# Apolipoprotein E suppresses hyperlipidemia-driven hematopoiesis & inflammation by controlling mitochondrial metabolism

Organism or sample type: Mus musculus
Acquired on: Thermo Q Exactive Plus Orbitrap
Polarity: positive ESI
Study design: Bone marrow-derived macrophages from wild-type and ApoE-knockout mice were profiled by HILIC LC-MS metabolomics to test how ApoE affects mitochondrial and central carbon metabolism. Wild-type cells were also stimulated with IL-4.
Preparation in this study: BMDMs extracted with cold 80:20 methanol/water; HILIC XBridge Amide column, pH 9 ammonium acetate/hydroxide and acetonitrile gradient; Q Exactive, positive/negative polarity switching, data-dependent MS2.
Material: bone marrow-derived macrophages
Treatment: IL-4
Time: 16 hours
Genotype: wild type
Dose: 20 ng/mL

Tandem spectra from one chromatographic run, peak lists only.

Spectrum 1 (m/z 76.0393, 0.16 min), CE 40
55.5011 317, 58.0654 999, 59.9485 315, 72.7902 378

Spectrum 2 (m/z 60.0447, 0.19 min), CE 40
50.8167 841, 51.6657 908, 55.5687 999

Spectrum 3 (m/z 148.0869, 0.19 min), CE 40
51.2899 462, 52.9741 424, 59.6089 365, 66.7032 379, 72.1079 459, 94.4994 559, 108.0443 999, 108.0553 878
130.2789 489, 135.5249 540

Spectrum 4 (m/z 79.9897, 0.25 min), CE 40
52.1668 999, 53.1796 759, 61.4061 893, 68.4109 954

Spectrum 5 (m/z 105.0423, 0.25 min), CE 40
64.0160 999, 75.1061 324, 83.0959 372, 83.9827 305

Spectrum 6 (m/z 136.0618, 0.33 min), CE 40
109.0760 36, 136.0618 999

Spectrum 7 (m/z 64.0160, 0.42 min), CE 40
51.4184 903, 57.2040 948, 58.7740 999, 60.4667 997

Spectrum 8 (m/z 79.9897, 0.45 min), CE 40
56.8994 851, 57.2967 936, 72.6485 999

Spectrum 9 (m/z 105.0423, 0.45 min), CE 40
64.0160 999, 64.7354 488, 87.8294 596, 102.9125 575

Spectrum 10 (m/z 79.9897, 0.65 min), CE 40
53.7895 920, 71.1395 999

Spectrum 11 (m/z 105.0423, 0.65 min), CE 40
64.0159 999, 73.1613 425, 74.5665 375

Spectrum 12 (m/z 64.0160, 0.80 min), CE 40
54.3375 908, 54.6553 999, 55.4353 863, 55.7407 776

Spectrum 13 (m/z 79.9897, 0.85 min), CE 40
80.0492 999

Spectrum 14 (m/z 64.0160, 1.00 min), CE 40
51.1471 999, 51.8172 754, 55.2635 924, 58.8564 890, 59.2379 895

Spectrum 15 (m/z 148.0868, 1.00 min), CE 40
50.3223 468, 50.3594 391, 57.8045 485, 60.3498 432, 76.5325 516, 102.1728 571, 108.0444 999, 108.0557 881

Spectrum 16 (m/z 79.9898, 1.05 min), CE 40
51.7709 866, 51.7761 999

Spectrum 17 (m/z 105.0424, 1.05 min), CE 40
56.9177 321, 60.9017 250, 64.0159 999, 73.8924 325

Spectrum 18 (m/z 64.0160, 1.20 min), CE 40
54.3762 999

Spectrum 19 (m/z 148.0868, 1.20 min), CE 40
50.7038 315, 56.5820 340, 56.8270 375, 59.6896 373, 61.3465 357, 66.4883 400, 69.1818 427, 73.6953 372
82.0664 436, 108.0442 999, 108.0549 488, 121.2886 538

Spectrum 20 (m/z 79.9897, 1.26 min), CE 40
51.3228 877, 64.6682 999

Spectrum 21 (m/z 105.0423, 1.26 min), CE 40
54.1382 340, 63.2107 295, 64.0159 999, 69.5730 379, 71.4796 365, 84.3535 344, 93.8250 407

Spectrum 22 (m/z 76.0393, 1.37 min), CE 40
58.8640 999

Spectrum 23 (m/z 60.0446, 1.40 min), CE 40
51.1498 999

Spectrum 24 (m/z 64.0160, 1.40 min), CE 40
51.5562 999

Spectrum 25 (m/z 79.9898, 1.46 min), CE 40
54.5705 817, 56.7050 833, 66.8197 999, 71.8070 998

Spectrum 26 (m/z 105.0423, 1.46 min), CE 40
59.7412 448, 63.3455 428, 64.0159 999, 83.5684 450

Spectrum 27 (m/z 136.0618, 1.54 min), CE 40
105.0907 28, 136.0617 999

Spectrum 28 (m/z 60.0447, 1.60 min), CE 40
59.5230 999

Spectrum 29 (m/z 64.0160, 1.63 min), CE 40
60.0998 999

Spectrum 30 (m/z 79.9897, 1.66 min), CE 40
50.4507 812, 51.0840 795, 53.3005 776, 60.6663 948, 66.3655 830, 66.9949 849, 72.7046 999, 75.3730 879

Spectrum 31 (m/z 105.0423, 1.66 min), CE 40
50.4939 410, 52.7208 399, 64.0159 999

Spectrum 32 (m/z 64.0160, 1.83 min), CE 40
57.9402 999, 59.8588 985, 61.5667 921

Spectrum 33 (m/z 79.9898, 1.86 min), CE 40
67.2486 922, 78.0553 999

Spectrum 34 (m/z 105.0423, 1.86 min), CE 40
58.0843 519, 59.5011 543, 61.3906 587, 61.4432 557, 64.0159 999

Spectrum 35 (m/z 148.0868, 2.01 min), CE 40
58.1666 439, 65.5793 507, 70.0822 541, 102.1737 535, 108.0443 999, 123.6663 524, 142.4851 514

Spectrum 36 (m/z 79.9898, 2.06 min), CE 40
52.0053 999

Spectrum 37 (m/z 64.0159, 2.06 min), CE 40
50.9051 890, 55.1548 999

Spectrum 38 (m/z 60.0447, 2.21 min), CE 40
54.5439 999

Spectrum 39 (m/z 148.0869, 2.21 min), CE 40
53.4520 339, 84.9058 378, 108.0440 999, 108.0556 436

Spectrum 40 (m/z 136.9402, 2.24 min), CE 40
50.8369 818, 56.1427 999, 56.9647 856

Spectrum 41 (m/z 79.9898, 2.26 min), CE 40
57.8925 898, 67.0258 899, 68.4690 999, 69.0975 867

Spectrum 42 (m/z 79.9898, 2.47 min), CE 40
59.4533 952, 64.0069 999, 65.4025 978

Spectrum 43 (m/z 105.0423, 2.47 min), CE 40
64.0161 999, 99.8402 611

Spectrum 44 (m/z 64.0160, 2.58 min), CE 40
53.3451 983, 54.9355 999, 55.6075 807

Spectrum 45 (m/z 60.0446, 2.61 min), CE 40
55.9907 999

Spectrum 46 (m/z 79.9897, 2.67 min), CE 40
58.9765 929, 72.6076 999

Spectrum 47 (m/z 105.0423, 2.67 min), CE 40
56.8589 341, 56.8779 337, 64.0159 999, 65.2727 399, 72.5906 400, 82.9025 380

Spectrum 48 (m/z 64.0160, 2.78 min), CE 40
52.2864 999

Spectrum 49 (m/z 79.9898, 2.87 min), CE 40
61.2132 999, 61.3698 870, 73.8184 953

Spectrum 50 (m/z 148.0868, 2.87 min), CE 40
50.8636 361, 51.4298 394, 53.6988 342, 108.0445 999

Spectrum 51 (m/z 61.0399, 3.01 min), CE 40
59.0601 130, 61.0398 999

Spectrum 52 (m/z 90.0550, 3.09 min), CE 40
72.0807 999, 90.0550 441

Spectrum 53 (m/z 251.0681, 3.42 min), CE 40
57.0338 70, 59.0494 999

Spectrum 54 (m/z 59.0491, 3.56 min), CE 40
53.3977 999

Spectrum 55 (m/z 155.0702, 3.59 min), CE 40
55.0547 554, 56.0277 375, 62.9902 264, 67.0544 913, 69.0697 291, 86.0955 302, 95.0856 550, 97.0646 337
109.1011 999, 127.0753 684, 137.1327 304

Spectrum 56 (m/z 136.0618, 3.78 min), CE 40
70.2397 75, 87.7851 85, 102.5624 78, 105.8912 88, 116.1619 81, 118.6515 84, 136.0617 999

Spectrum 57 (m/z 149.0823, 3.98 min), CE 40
54.3484 109, 59.1467 109, 70.9269 128, 71.2801 114, 71.7387 120, 73.3274 115, 77.3646 126, 88.8451 132
92.8530 130, 108.0445 229, 149.0821 999

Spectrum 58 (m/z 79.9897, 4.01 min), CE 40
55.8816 990, 59.4322 999

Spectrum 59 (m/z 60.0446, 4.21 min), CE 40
50.2234 999

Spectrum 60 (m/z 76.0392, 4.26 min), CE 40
52.5497 312, 58.0654 999

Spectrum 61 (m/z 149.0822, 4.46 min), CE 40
107.9667 190, 108.0444 259, 108.0558 136, 149.0824 999

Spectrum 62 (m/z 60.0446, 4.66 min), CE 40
50.8636 999

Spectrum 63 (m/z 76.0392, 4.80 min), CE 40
58.0656 999

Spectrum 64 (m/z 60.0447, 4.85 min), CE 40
53.7590 999, 57.0484 896

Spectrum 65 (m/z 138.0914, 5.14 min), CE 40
57.0608 66, 96.9220 105, 108.8748 71, 138.0915 999

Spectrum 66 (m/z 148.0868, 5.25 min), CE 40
107.9666 460, 108.0443 999, 122.0711 385, 130.8781 433

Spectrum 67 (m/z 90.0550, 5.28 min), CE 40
72.0809 999, 90.0550 534

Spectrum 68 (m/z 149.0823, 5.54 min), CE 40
59.0273 89, 59.0432 84, 95.0181 118, 108.0446 213, 115.8738 101, 149.0820 999

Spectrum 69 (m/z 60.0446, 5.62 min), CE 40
51.4663 999

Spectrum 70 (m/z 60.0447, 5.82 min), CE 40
50.9815 999

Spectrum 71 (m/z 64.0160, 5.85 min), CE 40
51.2074 876, 56.8426 881, 57.2578 888, 59.5056 921, 59.5274 999, 61.7338 937

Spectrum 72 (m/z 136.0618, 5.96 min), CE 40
57.9615 35, 136.0618 999

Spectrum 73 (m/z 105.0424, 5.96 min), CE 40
58.9387 302, 59.4485 259, 64.0159 999, 67.1686 297, 80.1367 308, 90.6809 337

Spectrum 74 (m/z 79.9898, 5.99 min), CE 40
52.3844 798, 52.4823 846, 56.1364 813, 69.1211 999, 72.8000 837

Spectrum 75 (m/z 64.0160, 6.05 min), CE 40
51.2119 903, 55.4943 999

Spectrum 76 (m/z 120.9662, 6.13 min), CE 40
62.0117 743, 65.0487 999, 81.0305 841

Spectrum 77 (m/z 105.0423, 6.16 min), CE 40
50.4743 206, 59.3222 175, 61.1620 203, 64.0159 999, 76.6739 250, 85.7384 211, 92.0182 239

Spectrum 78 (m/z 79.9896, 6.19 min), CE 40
51.9611 876, 53.5041 907, 54.9615 998, 70.5511 999, 70.7708 958

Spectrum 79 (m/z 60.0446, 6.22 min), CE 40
51.8437 999

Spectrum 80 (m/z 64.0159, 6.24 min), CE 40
54.9356 999

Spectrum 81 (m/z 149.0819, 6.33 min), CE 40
65.9644 62, 108.0444 152, 149.0820 999

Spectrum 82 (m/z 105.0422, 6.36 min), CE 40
50.2142 197, 55.7056 222, 59.0076 245, 64.0160 999, 68.4558 284, 83.9215 222

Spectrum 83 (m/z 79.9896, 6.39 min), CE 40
53.3648 889, 59.7925 999

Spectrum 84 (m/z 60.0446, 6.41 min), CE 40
56.3023 999

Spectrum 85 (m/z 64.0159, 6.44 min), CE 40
51.2411 999, 51.3157 624, 51.9919 630, 52.2771 717, 52.4333 825, 52.4357 730, 52.8142 764, 56.6404 629
56.7103 670, 56.7131 642, 56.8076 740, 58.2563 940, 60.1600 761, 60.8586 650

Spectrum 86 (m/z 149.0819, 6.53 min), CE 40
50.9301 68, 88.9781 141, 95.8617 95, 108.0443 117, 119.0281 79, 149.0817 999

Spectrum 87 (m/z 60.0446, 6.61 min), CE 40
50.7841 521, 54.7131 502, 60.0447 999

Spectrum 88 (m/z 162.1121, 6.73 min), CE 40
101.0597 818, 106.0863 999, 162.1138 335

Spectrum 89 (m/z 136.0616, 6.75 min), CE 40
91.0543 33, 136.0619 999

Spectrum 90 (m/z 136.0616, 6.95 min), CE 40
85.9330 22, 136.0618 999

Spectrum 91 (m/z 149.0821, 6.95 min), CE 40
106.9213 229, 108.0443 540, 136.1730 259, 149.0824 999
